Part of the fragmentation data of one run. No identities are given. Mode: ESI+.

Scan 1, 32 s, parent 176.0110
mz,intensity
69.989,3
77.000,6
77.987,11
83.107,3
85.972,4
86.004,32
86.997,5
95.010,100
95.998,8
104.016,38
107.001,9
116.006,37
125.013,10
146.011,3

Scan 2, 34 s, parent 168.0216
mz,intensity
87.014,20
90.998,16
92.995,16
99.011,17
100.001,100
100.998,51
102.004,33
102.040,6
102.968,9
104.989,11
108.019,71
109.007,32
111.008,14
112.011,13
119.000,9
121.984,23
129.015,15
131.009,22
135.977,5
137.013,25
138.020,17
138.992,13
152.002,15

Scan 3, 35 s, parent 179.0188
mz,intensity
78.999,4
86.007,11
98.000,10
101.004,100
110.008,6
119.014,8
124.968,5
140.009,6
142.978,8
143.006,8
155.032,4
159.009,35
160.015,8
160.991,6

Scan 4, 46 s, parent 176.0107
mz,intensity
77.001,8
77.987,6
86.005,32
86.885,4
86.994,4
87.990,4
88.896,4
94.973,6
95.010,100
95.041,4
96.009,5
104.015,32
105.013,6
108.015,3
109.986,3
116.008,24
118.997,4
125.012,16
146.009,24

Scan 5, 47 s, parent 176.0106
mz,intensity
77.000,12
86.003,18
86.994,14
89.009,4
89.988,4
95.011,100
95.067,5
104.015,29
105.014,6
107.001,8
108.997,4
116.007,29
116.995,5
118.997,4
125.013,11
137.004,7
138.005,5

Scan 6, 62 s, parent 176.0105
mz,intensity
74.892,10
76.998,8
86.004,58
86.995,8
95.009,100
95.087,3
104.017,73
104.107,5
105.015,8
107.003,13
108.010,12
116.007,70
116.108,7
117.001,7
118.947,6
141.912,3
146.006,22

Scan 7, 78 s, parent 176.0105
mz,intensity
76.999,4
86.004,37
94.979,4
95.010,100
95.997,5
96.013,7
104.015,42
107.003,9
109.988,5
116.006,25
124.917,3
125.012,13
134.983,4
137.002,4
146.007,31
156.996,4

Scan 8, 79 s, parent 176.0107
mz,intensity
77.987,8
80.044,6
86.005,46
86.995,20
94.932,4
94.985,5
95.010,100
96.005,15
104.015,26
107.000,7
116.006,38
116.992,6
125.010,11
146.007,12
154.970,5
171.029,3

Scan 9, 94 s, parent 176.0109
mz,intensity
69.991,4
76.998,10
77.993,9
79.027,6
81.998,4
86.004,39
86.995,3
95.010,100
96.000,10
97.006,11
97.997,6
103.917,4
104.014,35
105.014,5
107.002,9
111.992,3
116.005,15
118.956,4
125.014,4
126.008,5
146.006,9

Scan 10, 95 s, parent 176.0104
mz,intensity
76.998,4
77.990,6
86.005,24
86.996,10
95.010,100
95.989,6
96.014,3
97.989,6
104.016,27
104.094,4
109.025,3
116.009,8
125.015,4
137.005,3
146.011,4

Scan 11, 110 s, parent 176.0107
mz,intensity
76.998,15
77.989,10
86.003,59
86.993,8
94.918,6
95.010,100
95.997,13
97.008,4
97.994,4
100.984,6
104.013,61
116.007,41
117.998,3
118.029,5
118.951,5
118.995,10
120.962,3
125.010,15
129.004,4
134.974,4
146.008,4

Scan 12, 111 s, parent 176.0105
mz,intensity
76.077,5
76.992,6
77.988,6
86.006,35
86.934,3
86.994,12
89.949,3
92.985,5
95.010,100
96.007,13
101.003,4
102.917,3
104.014,54
107.001,12
109.026,3
115.949,4
116.007,45
117.005,3
126.010,3
146.059,3

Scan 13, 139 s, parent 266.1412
mz,intensity
91.058,22
105.071,19
128.062,7
133.099,21
136.080,13
146.071,10
149.097,8
161.062,5
161.099,27
167.127,7
171.079,4
177.055,7
179.066,6
191.071,8
202.056,8
202.118,8
205.087,11
216.102,10
217.084,100
218.091,11
234.114,99
266.143,6

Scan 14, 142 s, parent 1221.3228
mz,intensity
317.067,100
318.070,15
479.119,10

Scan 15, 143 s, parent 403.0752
mz,intensity
93.070,7
97.029,9
103.043,7
110.978,15
116.987,7
123.078,10
134.977,8
149.015,8
162.101,8
164.089,8
185.015,9
189.006,7
201.004,8
205.027,7
229.046,10
240.138,7
253.994,9
274.047,7
315.041,12
316.951,11
317.068,100
318.072,15
325.064,20
325.158,7
333.051,7
343.977,8
348.021,8
353.065,7
355.003,9
361.998,12
373.019,14
374.011,8
376.009,12
391.039,74
392.035,21
393.966,8

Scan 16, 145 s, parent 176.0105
mz,intensity
77.002,9
78.012,4
86.004,26
95.010,100
95.999,18
104.015,24
107.002,6
116.006,38
118.000,7
125.013,8

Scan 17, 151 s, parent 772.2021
mz,intensity
85.027,9
127.043,5
187.063,4
294.765,4
301.070,100
302.075,19
303.070,4
322.046,3
323.069,3
329.065,4
345.055,4
357.030,7
375.041,29
376.044,4
393.048,22
394.047,5
492.096,4
519.079,12
647.137,12
648.135,3
689.139,12

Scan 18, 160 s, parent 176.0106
mz,intensity
76.998,17
77.987,18
85.967,23
86.003,30
86.977,20
86.993,26
87.929,15
91.054,12
95.009,99
96.002,12
98.985,18
100.982,11
103.027,12
104.016,51
107.000,15
116.005,100
116.995,15
137.003,10
138.972,14
146.007,49

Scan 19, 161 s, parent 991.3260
mz,intensity
85.027,8
135.044,14
149.023,21
281.082,11
307.098,18
319.094,8
323.089,8
333.112,9
335.130,16
438.108,8
439.119,17
451.118,15
452.123,10
453.155,12
465.137,16
469.132,10
470.135,13
479.147,10
481.164,22
493.164,21
494.171,8
587.173,25
605.176,10
615.200,34
616.204,17
619.192,10
631.199,36
632.179,8
633.212,100
634.216,29
795.260,12
811.260,43
812.261,21
829.273,10
973.307,9
991.323,36

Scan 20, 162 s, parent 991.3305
mz,intensity
85.027,21
135.044,24
149.024,50
281.082,14
295.098,13
307.093,24
319.095,11
333.115,12
335.125,16
425.105,15
438.117,11
451.115,18
452.128,16
453.130,13
465.135,17
480.149,12
481.164,17
493.163,30
494.167,14
587.168,21
589.182,11
605.177,11
615.198,37
616.205,18
619.206,16
631.200,48
632.199,16
633.214,100
634.210,40
793.252,14
795.262,24
811.264,50
812.262,27
813.262,11
829.273,14
991.322,35

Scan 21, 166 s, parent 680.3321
mz,intensity
85.067,8
137.061,34
141.069,4
141.093,5
149.060,13
151.075,6
153.056,4
163.079,7
169.062,3
175.073,6
189.092,23
191.108,5
201.094,7
219.103,100
220.106,8
293.119,6
325.146,16
343.155,33
344.157,4
381.158,3

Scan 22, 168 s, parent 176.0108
mz,intensity
72.989,3
76.996,8
86.005,30
86.995,5
95.009,100
96.005,11
104.015,28
108.996,6
109.027,6
116.008,30
125.010,7
146.008,5

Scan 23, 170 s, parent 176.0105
mz,intensity
76.999,6
86.005,19
86.979,4
87.930,3
89.983,3
95.009,100
96.000,4
102.954,3
104.014,26
109.987,4
116.007,30
125.012,11

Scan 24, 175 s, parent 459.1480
mz,intensity
193.076,10
221.072,100
222.076,11
239.083,15
441.125,3
459.147,30

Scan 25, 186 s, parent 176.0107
mz,intensity
75.913,8
77.989,8
80.012,3
85.901,3
86.004,33
86.997,5
95.009,100
95.999,7
104.015,37
105.011,7
116.005,21
117.001,4
125.011,6
137.004,7
146.008,16

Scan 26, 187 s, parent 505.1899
mz,intensity
193.079,4
221.005,5
221.072,100
222.075,13
253.100,13
300.059,4
361.147,14
372.143,4
412.116,3
413.144,10
473.120,3
473.156,8
503.650,3
505.191,60

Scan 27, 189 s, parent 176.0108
mz,intensity
76.999,13
86.005,16
86.097,4
87.002,7
95.009,100
95.056,3
95.087,5
96.000,21
97.996,4
104.014,13
105.015,5
108.009,4
108.996,4
109.987,5
116.008,43
138.975,4
146.007,17
147.006,3

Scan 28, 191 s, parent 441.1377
mz,intensity
104.022,6
123.042,4
127.006,5
135.033,5
138.003,4
138.887,4
148.056,7
151.077,12
152.086,4
161.059,5
163.031,7
167.010,9
173.100,5
174.022,12
175.083,5
176.014,4
181.086,5
188.082,4
193.075,14
193.790,5
195.060,4
218.050,10
221.072,100
222.076,12
224.042,5
235.982,10
236.066,21
239.164,4
251.066,19
284.096,5
293.117,5
325.096,9
340.138,4
385.153,8
413.147,15
441.135,16

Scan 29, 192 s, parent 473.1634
mz,intensity
193.077,6
221.071,100
222.076,13
253.098,14
441.137,4
473.162,26

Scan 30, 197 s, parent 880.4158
mz,intensity
81.033,9
151.076,30
166.061,10
174.070,10
175.077,5
181.087,72
182.092,7
188.089,12
189.090,29
191.106,6
201.088,7
202.100,16
203.106,7
204.078,28
205.089,8
207.104,10
218.097,9
219.073,7
219.103,100
220.106,27
231.104,30
232.103,6
234.122,8
249.114,41
261.116,10
279.124,58
313.112,5
328.134,18
358.143,11
381.172,19
399.185,29
400.200,5
411.181,12
417.189,8
429.200,25
447.212,10

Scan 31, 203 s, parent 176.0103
mz,intensity
76.996,4
86.004,35
86.988,5
91.976,4
94.974,5
95.010,100
95.120,4
95.999,34
102.017,6
104.014,51
108.012,4
109.002,5
116.007,71
116.996,6
118.945,5
125.012,10
137.002,11
146.010,12

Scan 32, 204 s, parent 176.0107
mz,intensity
76.997,5
86.003,21
86.993,21
95.010,100
96.009,13
99.005,5
100.981,4
101.038,5
104.017,58
108.014,3
110.151,3
116.005,18
116.998,7
125.013,13
137.007,4
137.146,5
146.008,17

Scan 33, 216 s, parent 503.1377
mz,intensity
220.064,9
221.069,5
233.072,5
235.049,4
235.085,5
263.083,100
264.086,19
291.079,34
292.083,9

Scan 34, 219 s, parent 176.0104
mz,intensity
76.999,6
77.986,8
79.023,4
80.016,7
81.996,5
86.005,44
86.992,8
89.980,5
95.010,100
104.012,16
116.006,18
116.995,7
125.010,10
126.010,6
146.009,5

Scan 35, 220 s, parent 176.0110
mz,intensity
77.000,14
77.966,5
80.014,5
85.984,10
86.005,49
86.994,11
94.984,7
95.010,100
95.977,7
95.998,17
97.006,6
100.983,4
104.016,31
104.936,5
107.001,10
107.104,6
116.008,25
125.011,7

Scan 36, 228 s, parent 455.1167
mz,intensity
140.048,3
167.062,5
178.066,2
179.207,1
185.071,7
191.061,4
192.069,7
193.075,2
196.059,2
205.075,2
219.057,6
237.070,2
247.054,8
253.064,1
260.065,2
261.064,3
265.062,20
266.064,6
344.121,1
351.401,1
370.124,10
371.128,9
372.101,1
372.134,2
382.118,3
383.128,6
384.123,1
398.125,8
399.126,27
400.126,12
401.116,1
410.129,1
411.121,6
427.121,18
428.130,3
455.116,100

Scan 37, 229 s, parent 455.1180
mz,intensity
115.054,5
155.110,5
167.062,21
168.060,6
178.069,5
180.074,6
185.073,21
186.071,4
192.045,4
192.070,18
196.063,10
206.077,4
207.057,11
208.066,4
216.063,5
219.057,9
233.074,6
265.061,47
326.979,4
335.203,8
370.127,16
371.141,7
373.117,4
379.925,7
381.114,10
382.124,10
383.132,19
391.219,7
397.104,5
398.110,8
399.126,37
400.132,6
411.136,3
427.129,24
428.121,13
455.115,100

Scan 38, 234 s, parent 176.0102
mz,intensity
76.998,12
80.981,7
86.003,20
86.992,12
95.009,100
96.001,5
97.000,12
98.993,4
104.014,26
105.011,5
116.006,18
116.998,8
146.008,5

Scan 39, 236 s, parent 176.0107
mz,intensity
77.000,8
77.988,9
86.005,53
86.994,5
95.010,100
95.998,5
97.994,8
104.019,18
106.999,11
107.996,8
116.005,23
118.992,8
119.921,10
124.994,8
125.012,12
129.007,12
140.967,6
146.004,19

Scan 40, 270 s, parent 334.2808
mz,intensity
79.021,16
88.074,11
95.086,3
97.030,3
108.088,5
219.762,3
256.263,100
257.270,17

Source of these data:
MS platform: Maxis II HD Bruker q-TOF
Study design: A spectral library of natural product standards from the NIH NGC collection, analysed by untargeted LC-MS/MS in positive ionization mode. Each run is a pooled well of pure compounds from a 96-well plate, so there are no experimental groups to compare.
Material: 4,5-dimethylbenzene-1,3-diol
Run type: standard
Dataset: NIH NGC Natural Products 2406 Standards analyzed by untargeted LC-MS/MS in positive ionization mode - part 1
